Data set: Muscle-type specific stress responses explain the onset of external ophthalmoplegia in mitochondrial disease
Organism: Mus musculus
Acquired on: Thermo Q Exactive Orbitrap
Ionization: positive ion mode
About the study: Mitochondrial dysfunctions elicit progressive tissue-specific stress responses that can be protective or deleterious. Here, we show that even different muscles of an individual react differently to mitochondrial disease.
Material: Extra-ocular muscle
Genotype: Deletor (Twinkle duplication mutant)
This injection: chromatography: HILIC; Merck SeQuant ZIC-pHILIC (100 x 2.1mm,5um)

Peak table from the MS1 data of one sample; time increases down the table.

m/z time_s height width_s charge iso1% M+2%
62.060 238 1.1e5 21 - - -
131.162 238 9.5e4 12 - - -
104.107 239 5.1e5 13 - - -
146.081 239 4.0e5 56 - - -
229.071 239 2.6e5 23 - - -
123.069 239 1.4e5 12 - - -
149.100 240 1.9e5 25 - - -
249.063 240 1.8e5 13 - - -
147.076 240 1.1e5 32 - - -
326.254 240 1.0e5 20 - - -
460.389 240 9.8e4 29 - - -
254.059 241 1.6e5 11 - - -
313.176 241 1.3e5 23 - - -
235.015 241 8.8e4 13 - - -
204.187 242 4.4e5 13 - - -
132.077 242 2.7e5 5 - - -
250.989 242 1.2e5 11 - - -
123.080 242 9.0e4 9 - - -
204.196 243 1.9e5 34 - - -
180.160 243 1.2e5 30 - - -
180.032 243 1.1e5 15 - - -
244.263 245 1.2e6 14 - - -
144.982 245 1.2e6 9 - - -
268.263 245 3.9e5 8 - - -
149.117 245 3.0e5 22 - - -
243.183 245 2.5e5 4 - - -
256.165 245 1.8e5 18 - - -
247.204 245 1.5e5 9 - - -
345.238 246 4.2e5 6 - - -
190.180 246 3.3e5 5 - - -
230.059 247 1.3e6 8 - - -
152.071 247 5.1e5 5 - - -
229.155 248 2.0e6 6 - - -
314.181 248 2.0e6 6 - - -
335.081 248 1.9e6 5 - - -
511.351 248 1.7e6 5 - - -
239.139 248 1.7e6 16 - - -
210.089 248 1.6e6 5 - - -
240.144 248 1.5e6 7 - - -
233.150 248 1.2e6 7 - - -
439.329 248 1.1e6 5 - - -
203.139 248 1.0e6 5 - - -
173.081 248 9.6e5 6 - - -
215.139 248 9.1e5 6 - - -
440.204 248 8.3e5 6 - - -
253.118 248 7.8e5 5 - - -
402.212 248 7.3e5 7 - - -
155.070 248 6.9e5 7 - - -
157.097 248 6.3e5 7 - - -
211.144 248 5.2e5 3 - - -
304.212 248 4.8e5 10 - - -
137.060 248 4.7e5 6 - - -
182.154 248 4.5e5 5 - - -
217.107 248 4.2e5 7 - - -
124.087 248 3.7e5 32 - - -
56.050 248 3.2e5 15 - - -
127.075 248 3.0e5 5 - - -
298.097 249 2.0e6 6 - - -
253.128 249 1.9e6 6 - - -
189.124 249 1.9e6 6 - - -
223.118 249 1.9e6 7 - - -
124.052 249 1.7e6 6 - - -
186.112 249 1.4e6 8 - - -
57.070 249 1.3e6 7 - - -
260.185 249 1.3e6 7 - - -
203.173 249 1.2e6 8 - - -
344.260 249 1.1e6 7 - - -
58.065 249 9.6e5 8 - - -
201.875 249 8.6e5 8 - - -
80.049 249 6.7e5 8 - - -
202.409 249 6.3e5 10 - - -
548.201 249 6.2e5 5 - - -
136.039 249 6.2e5 7 - - -
71.049 249 5.7e5 6 - - -
201.951 249 5.6e5 8 - - -
62.059 249 5.6e5 9 - - -
164.082 249 5.5e5 7 - - -
58.065 249 4.5e5 7 - - -
201.124 249 4.1e5 5 - - -
219.134 250 1.5e6 8 - - -
319.259 250 7.8e5 7 - - -
59.049 250 4.9e5 8 - - -
131.081 251 6.1e5 6 - - -
277.139 253 2.1e6 6 - - -
226.129 253 1.9e6 10 - - -
139.050 253 1.2e6 8 - - -
385.227 253 5.3e5 12 - - -
256.165 253 3.5e5 6 - - -
60.045 254 1.8e6 8 - - -
199.004 254 5.0e5 6 - - -
121.040 254 4.0e5 5 - - -
330.244 254 3.2e5 13 - - -
171.993 255 5.9e5 5 - - -
124.076 255 3.4e5 9 - - -
173.991 255 3.2e5 6 - - -
316.212 256 6.9e5 13 - - -
202.159 256 4.1e5 8 - - -
118.123 256 4.0e5 7 - - -
250.051 256 2.2e5 37 - - -
153.066 257 1.7e6 16 1 16 -
